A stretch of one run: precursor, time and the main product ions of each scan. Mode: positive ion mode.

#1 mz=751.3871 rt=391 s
113.134 / 129; 133.088 / 148; 157.119 / 129; 267.161 / 148; 283.158 / 237; 299.124 / 178; 371.246 / 173; 462.231 / 124; 465.315 / 124; 465.444 / 163; 477.582 / 158; 521.353 / 148; 539.311 / 139; 545.061 / 134; 631.436 / 148; 748.451 / 143; 748.571 / 134; 751.391 / 999

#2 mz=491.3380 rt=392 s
99.123 / 162; 170.997 / 133; 213.118 / 154; 241.104 / 158; 247.082 / 133; 265.088 / 133; 265.144 / 608; 283.158 / 999; 284.161 / 225; 301.168 / 782; 307.178 / 158; 356.195 / 158; 429.318 / 137; 444.793 / 137; 446.284 / 350; 487.372 / 137; 488.392 / 142; 491.338 / 558

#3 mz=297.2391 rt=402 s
95.048 / 109; 95.073 / 118; 160.989 / 52; 165.147 / 118; 178.170 / 156; 179.085 / 137; 199.068 / 166; 223.215 / 57; 251.921 / 128; 252.901 / 66; 254.043 / 90; 257.246 / 85; 263.228 / 133; 272.878 / 90; 275.695 / 166; 277.099 / 71; 297.241 / 999

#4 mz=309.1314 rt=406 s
167.010 / 223; 197.050 / 137; 269.062 / 172; 291.312 / 101; 292.129 / 108; 292.166 / 129; 292.871 / 115; 309.129 / 999

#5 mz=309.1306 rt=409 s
196.975 / 138; 203.010 / 200; 233.863 / 158; 243.210 / 124; 261.895 / 158; 286.877 / 158; 287.035 / 145; 293.130 / 220; 307.123 / 179; 307.224 / 90; 309.128 / 999

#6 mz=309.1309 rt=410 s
86.025 / 171; 101.114 / 34; 183.134 / 131; 196.070 / 86; 201.860 / 143; 218.866 / 137; 226.159 / 205; 228.850 / 194; 242.902 / 137; 291.159 / 120; 307.220 / 86; 309.131 / 999

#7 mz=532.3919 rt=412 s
101.068 / 184; 127.112 / 145; 165.057 / 263; 187.050 / 158; 189.158 / 158; 348.848 / 204; 407.290 / 171; 455.007 / 151; 455.104 / 151; 469.301 / 171; 472.231 / 204; 514.346 / 158; 519.013 / 151; 520.003 / 184; 529.353 / 164; 530.387 / 171; 530.775 / 151; 532.392 / 999

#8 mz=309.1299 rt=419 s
229.088 / 298; 229.215 / 140; 230.859 / 202; 274.852 / 149; 277.218 / 254; 285.185 / 245; 285.263 / 158; 307.227 / 175; 309.126 / 999

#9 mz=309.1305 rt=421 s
141.089 / 140; 162.907 / 111; 179.146 / 134; 200.853 / 134; 211.038 / 175; 249.144 / 175; 285.155 / 140; 294.055 / 140; 303.182 / 187; 303.354 / 140; 307.192 / 175; 307.223 / 99; 309.129 / 999

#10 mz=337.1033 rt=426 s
257.208 / 196; 280.901 / 150; 295.060 / 176; 315.843 / 104; 319.157 / 255; 335.189 / 111; 337.107 / 999

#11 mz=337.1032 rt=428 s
177.174 / 140; 194.906 / 228; 235.773 / 61; 261.260 / 166; 294.178 / 105; 296.118 / 123; 311.191 / 228; 318.261 / 193; 335.250 / 202; 337.106 / 999

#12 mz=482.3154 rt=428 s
89.064 / 256; 123.078 / 163; 133.086 / 201; 207.148 / 217; 219.046 / 186; 221.144 / 194; 222.276 / 163; 264.204 / 170; 265.179 / 225; 289.168 / 186; 301.163 / 225; 325.151 / 271; 329.268 / 170; 394.198 / 170; 464.254 / 201; 465.250 / 186; 471.819 / 256; 482.311 / 999

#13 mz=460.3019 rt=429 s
89.056 / 675; 133.081 / 837; 248.242 / 540; 259.153 / 432; 269.137 / 567; 274.146 / 594; 299.909 / 702; 311.107 / 459; 372.724 / 540; 375.196 / 405; 440.310 / 162; 444.999 / 162; 449.812 / 675; 450.333 / 999; 457.341 / 594; 458.151 / 513; 458.356 / 297

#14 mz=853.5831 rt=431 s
183.099 / 96; 271.193 / 103; 303.097 / 90; 414.329 / 87; 471.274 / 96; 495.290 / 109; 514.906 / 84; 515.258 / 74; 696.593 / 74; 723.448 / 74; 789.315 / 90; 810.560 / 103; 824.499 / 87; 848.836 / 106; 849.618 / 64; 849.655 / 71; 850.026 / 67; 853.589 / 999

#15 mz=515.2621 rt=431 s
133.088 / 112; 183.099 / 112; 190.898 / 97; 221.069 / 107; 285.270 / 127; 303.222 / 78; 332.136 / 83; 384.968 / 73; 395.317 / 102; 411.290 / 102; 435.108 / 136; 435.302 / 132; 435.366 / 175; 436.362 / 132; 499.118 / 83; 513.317 / 112; 513.366 / 88; 515.263 / 999

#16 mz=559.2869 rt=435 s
115.962 / 131; 133.088 / 139; 177.113 / 262; 178.045 / 262; 222.143 / 226; 266.777 / 153; 332.231 / 197; 362.761 / 146; 371.223 / 204; 391.282 / 131; 399.212 / 153; 466.033 / 175; 479.320 / 153; 479.384 / 139; 480.450 / 168; 485.286 / 146; 545.457 / 219; 559.285 / 999

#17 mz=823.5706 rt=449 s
177.108 / 81; 269.200 / 88; 275.159 / 78; 281.094 / 71; 282.907 / 61; 290.032 / 37; 392.752 / 84; 538.308 / 67; 549.333 / 51; 570.890 / 64; 702.599 / 47; 724.526 / 105; 802.593 / 64; 813.251 / 44; 818.655 / 74; 820.594 / 64; 821.512 / 57; 823.576 / 999

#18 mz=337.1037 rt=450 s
251.083 / 137; 270.977 / 118; 272.845 / 98; 312.278 / 131; 312.862 / 118; 334.172 / 65; 335.232 / 189; 335.291 / 137; 337.103 / 999

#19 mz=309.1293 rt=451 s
140.910 / 166; 165.055 / 118; 197.048 / 134; 197.865 / 91; 198.903 / 176; 244.865 / 112; 257.195 / 102; 258.227 / 96; 261.895 / 134; 267.927 / 85; 269.249 / 150; 280.190 / 144; 291.870 / 128; 293.011 / 32; 306.917 / 91; 309.131 / 999

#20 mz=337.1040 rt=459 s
218.866 / 134; 220.889 / 77; 288.860 / 162; 335.255 / 120; 337.104 / 999

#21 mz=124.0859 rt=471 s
123.092 / 284; 123.966 / 238; 124.037 / 229; 124.086 / 999

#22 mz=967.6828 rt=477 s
204.141 / 74; 236.961 / 43; 291.237 / 64; 464.722 / 51; 679.461 / 37; 680.458 / 43; 734.558 / 70; 744.783 / 39; 775.557 / 43; 785.432 / 37; 795.539 / 51; 854.521 / 47; 867.610 / 39; 878.042 / 55; 909.716 / 72; 964.745 / 107; 965.147 / 39; 967.689 / 999

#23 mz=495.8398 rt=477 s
117.121 / 283; 173.147 / 225; 181.084 / 175; 252.126 / 316; 311.219 / 241; 318.332 / 250; 327.161 / 216; 332.954 / 166; 451.217 / 117; 485.307 / 125; 487.657 / 258; 492.953 / 117; 493.537 / 175; 495.846 / 999

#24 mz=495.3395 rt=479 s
115.076 / 132; 133.083 / 69; 162.900 / 56; 173.155 / 162; 175.136 / 56; 218.898 / 76; 231.185 / 60; 272.700 / 69; 291.070 / 73; 298.342 / 56; 397.157 / 119; 400.023 / 53; 414.746 / 46; 448.281 / 76; 460.815 / 56; 477.029 / 53; 493.169 / 46; 495.341 / 999

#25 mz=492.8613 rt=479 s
115.112 / 999; 116.112 / 306; 116.940 / 467; 135.103 / 435; 173.154 / 403; 184.888 / 451; 226.947 / 532; 268.295 / 403; 289.242 / 354; 307.237 / 532; 348.312 / 387; 351.841 / 500; 376.756 / 354; 419.232 / 532; 429.293 / 435; 462.907 / 387; 484.346 / 354; 484.855 / 435

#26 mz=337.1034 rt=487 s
141.182 / 40; 190.902 / 93; 320.190 / 153; 337.102 / 999

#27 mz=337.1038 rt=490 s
111.957 / 114; 262.182 / 139; 313.091 / 51; 319.249 / 190; 331.984 / 133; 337.106 / 999

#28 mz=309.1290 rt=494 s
264.165 / 168; 304.931 / 221; 309.127 / 999

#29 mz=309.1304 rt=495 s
101.056 / 295; 145.188 / 319; 174.983 / 156; 214.874 / 197; 219.863 / 131; 231.872 / 180; 249.137 / 205; 259.862 / 172; 266.885 / 262; 309.130 / 999

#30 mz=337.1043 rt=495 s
99.044 / 127; 184.883 / 99; 199.035 / 127; 209.111 / 127; 259.009 / 132; 267.100 / 71; 271.036 / 132; 292.125 / 127; 316.873 / 132; 335.152 / 104; 337.106 / 999

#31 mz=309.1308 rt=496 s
82.943 / 98; 152.070 / 118; 181.117 / 113; 218.866 / 118; 270.269 / 34; 290.891 / 108; 309.131 / 999

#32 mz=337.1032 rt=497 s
194.109 / 180; 243.872 / 201; 277.062 / 122; 279.198 / 127; 334.136 / 42; 335.225 / 74; 337.106 / 999

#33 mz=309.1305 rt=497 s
200.854 / 174; 202.874 / 181; 208.098 / 174; 215.871 / 315; 235.083 / 141; 262.882 / 188; 293.215 / 181; 307.210 / 241; 309.128 / 999

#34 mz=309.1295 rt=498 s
101.042 / 218; 140.903 / 161; 223.129 / 193; 247.230 / 153; 258.135 / 129; 293.270 / 226; 306.314 / 121; 307.182 / 177; 309.131 / 999

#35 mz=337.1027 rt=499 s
109.099 / 207; 154.908 / 44; 162.905 / 237; 167.100 / 252; 200.936 / 215; 277.139 / 155; 313.878 / 200; 337.104 / 999

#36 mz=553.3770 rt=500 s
97.101 / 49; 115.113 / 84; 117.089 / 113; 173.154 / 258; 175.134 / 50; 185.135 / 50; 214.148 / 62; 243.173 / 94; 272.198 / 60; 289.202 / 55; 297.325 / 57; 301.720 / 63; 329.229 / 52; 429.284 / 53; 447.305 / 62; 524.158 / 55; 544.936 / 73; 553.383 / 999

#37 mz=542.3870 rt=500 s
76.074 / 220; 99.133 / 257; 115.075 / 257; 115.110 / 771; 117.089 / 367; 118.092 / 213; 173.154 / 999; 175.134 / 419; 184.885 / 250; 197.115 / 213; 234.171 / 213; 243.179 / 213; 291.212 / 323; 311.217 / 272; 345.253 / 242; 369.269 / 228; 371.220 / 411; 501.328 / 242

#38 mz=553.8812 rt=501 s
77.055 / 50; 81.069 / 50; 115.082 / 54; 115.112 / 159; 117.090 / 62; 173.153 / 165; 214.153 / 80; 232.212 / 51; 249.209 / 56; 289.237 / 50; 387.269 / 54; 389.250 / 74; 413.262 / 60; 503.533 / 50; 523.096 / 56; 528.502 / 72; 551.672 / 54; 553.885 / 999

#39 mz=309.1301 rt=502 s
180.915 / 213; 253.132 / 176; 289.158 / 287; 291.197 / 130; 309.129 / 999

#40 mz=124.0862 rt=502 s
86.073 / 229; 124.087 / 999

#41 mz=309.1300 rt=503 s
82.943 / 118; 90.980 / 201; 146.971 / 252; 160.908 / 92; 162.907 / 285; 172.024 / 168; 180.921 / 143; 191.072 / 185; 232.868 / 201; 253.006 / 168; 309.132 / 999

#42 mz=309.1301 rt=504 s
208.072 / 168; 269.291 / 305; 270.269 / 168; 291.251 / 198; 309.131 / 999

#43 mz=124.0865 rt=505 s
124.033 / 150; 124.086 / 999

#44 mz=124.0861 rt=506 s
123.092 / 268; 124.086 / 999; 124.219 / 46; 124.275 / 68; 124.510 / 68

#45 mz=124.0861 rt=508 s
123.097 / 184; 124.037 / 158; 124.086 / 999; 124.113 / 250

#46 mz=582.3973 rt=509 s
101.098 / 76; 115.072 / 76; 115.111 / 307; 117.089 / 76; 173.154 / 152; 214.151 / 178; 231.145 / 82; 248.186 / 82; 306.823 / 82; 314.209 / 88; 324.813 / 96; 510.452 / 93; 544.389 / 79; 563.392 / 85; 574.402 / 88; 579.918 / 82; 580.413 / 96; 582.404 / 999

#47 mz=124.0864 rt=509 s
123.093 / 142; 124.035 / 99; 124.086 / 999

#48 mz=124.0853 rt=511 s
105.893 / 161; 124.085 / 999

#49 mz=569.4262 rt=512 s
101.096 / 306; 115.111 / 999; 117.091 / 362; 173.154 / 894; 185.138 / 173; 231.196 / 169; 233.176 / 479; 233.215 / 173; 243.182 / 153; 249.210 / 322; 272.214 / 165; 283.272 / 149; 291.213 / 161; 371.245 / 177; 407.293 / 165; 429.284 / 181; 543.413 / 165; 561.395 / 157

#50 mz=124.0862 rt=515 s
116.106 / 53; 124.087 / 999

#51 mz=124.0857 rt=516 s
84.047 / 180; 124.088 / 999

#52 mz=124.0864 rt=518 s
123.089 / 163; 123.960 / 222; 124.065 / 353; 124.088 / 999; 124.113 / 209; 124.157 / 59

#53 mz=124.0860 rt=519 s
123.045 / 120; 123.086 / 109; 123.962 / 87; 124.037 / 193; 124.055 / 69; 124.087 / 999; 124.115 / 91

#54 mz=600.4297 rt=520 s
81.031 / 254; 99.081 / 250; 101.094 / 236; 115.112 / 816; 117.091 / 522; 173.153 / 999; 174.155 / 214; 175.135 / 490; 194.904 / 170; 233.175 / 170; 235.190 / 147; 243.175 / 152; 294.242 / 170; 307.262 / 152; 349.259 / 187; 427.295 / 223; 503.340 / 178; 598.333 / 156

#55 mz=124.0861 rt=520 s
86.842 / 120; 124.086 / 999

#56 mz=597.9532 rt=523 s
81.031 / 132; 99.040 / 155; 101.095 / 216; 115.075 / 140; 115.113 / 556; 117.090 / 360; 158.114 / 132; 166.126 / 148; 173.153 / 999; 175.133 / 322; 233.172 / 189; 255.155 / 129; 282.201 / 163; 307.229 / 208; 307.251 / 182; 371.241 / 163; 387.267 / 132; 429.274 / 136

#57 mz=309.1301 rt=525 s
122.082 / 104; 139.145 / 65; 243.120 / 24; 307.168 / 56; 309.133 / 999

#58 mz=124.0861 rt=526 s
123.094 / 88; 124.019 / 139; 124.039 / 126; 124.087 / 999; 124.110 / 101

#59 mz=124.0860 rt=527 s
83.055 / 70; 124.087 / 999

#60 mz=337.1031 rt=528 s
170.916 / 143; 218.916 / 136; 322.266 / 211; 335.196 / 88; 337.102 / 999

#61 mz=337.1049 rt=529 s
112.121 / 281; 180.918 / 169; 214.950 / 37; 235.132 / 162; 251.080 / 156; 301.809 / 94; 333.386 / 131; 337.103 / 999

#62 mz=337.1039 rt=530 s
128.996 / 94; 152.960 / 33; 242.831 / 83; 290.887 / 150; 331.886 / 111; 335.214 / 133; 337.103 / 999

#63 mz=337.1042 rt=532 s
107.975 / 102; 113.060 / 186; 190.896 / 90; 334.274 / 109; 334.339 / 64; 335.163 / 90; 337.104 / 999

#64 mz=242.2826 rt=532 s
160.058 / 205; 242.285 / 999

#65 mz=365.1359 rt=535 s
190.899 / 224; 226.081 / 258; 226.111 / 172; 244.102 / 224; 247.054 / 155; 250.847 / 164; 365.137 / 999

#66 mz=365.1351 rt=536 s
109.026 / 179; 157.094 / 152; 179.141 / 165; 324.024 / 41; 363.179 / 103; 363.213 / 145; 365.136 / 999

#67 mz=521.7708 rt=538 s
185.116 / 999; 188.912 / 400; 190.908 / 724; 206.920 / 575; 207.005 / 225; 208.918 / 524; 240.849 / 575; 308.839 / 375; 352.799 / 599; 369.958 / 475; 383.280 / 425; 442.382 / 924; 519.264 / 425; 519.468 / 624

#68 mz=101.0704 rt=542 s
89.000 / 182; 101.071 / 999

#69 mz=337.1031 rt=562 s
123.079 / 74; 198.863 / 117; 217.072 / 97; 242.859 / 101; 248.173 / 74; 254.081 / 23; 335.152 / 109; 335.193 / 136; 337.105 / 999

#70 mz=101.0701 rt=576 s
98.102 / 187; 101.072 / 999

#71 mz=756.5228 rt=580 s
157.141 / 202; 174.164 / 159; 216.908 / 144; 217.178 / 173; 233.177 / 144; 291.227 / 159; 302.197 / 183; 340.242 / 149; 367.269 / 144; 425.313 / 178; 550.121 / 178; 752.517 / 211; 752.783 / 327; 753.027 / 163; 753.273 / 596; 753.520 / 159; 754.021 / 307; 756.525 / 999

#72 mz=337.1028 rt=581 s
189.051 / 59; 199.996 / 66; 209.081 / 105; 277.138 / 125; 293.163 / 62; 294.977 / 82; 337.102 / 999

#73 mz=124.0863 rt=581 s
83.071 / 51; 124.086 / 999

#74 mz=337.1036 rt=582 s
101.071 / 138; 115.120 / 75; 142.134 / 71; 151.091 / 103; 174.072 / 75; 262.026 / 99; 319.166 / 87; 334.994 / 115; 335.191 / 79; 335.245 / 71; 337.105 / 999

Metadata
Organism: Homo sapiens
Instrument: maXis
Preparation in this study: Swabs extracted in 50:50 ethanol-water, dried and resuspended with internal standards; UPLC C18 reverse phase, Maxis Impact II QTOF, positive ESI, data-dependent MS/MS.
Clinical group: healthy
Method: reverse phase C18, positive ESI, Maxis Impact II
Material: skin swab, armpit
Time: Week 5
Project: Lululemon clothes study
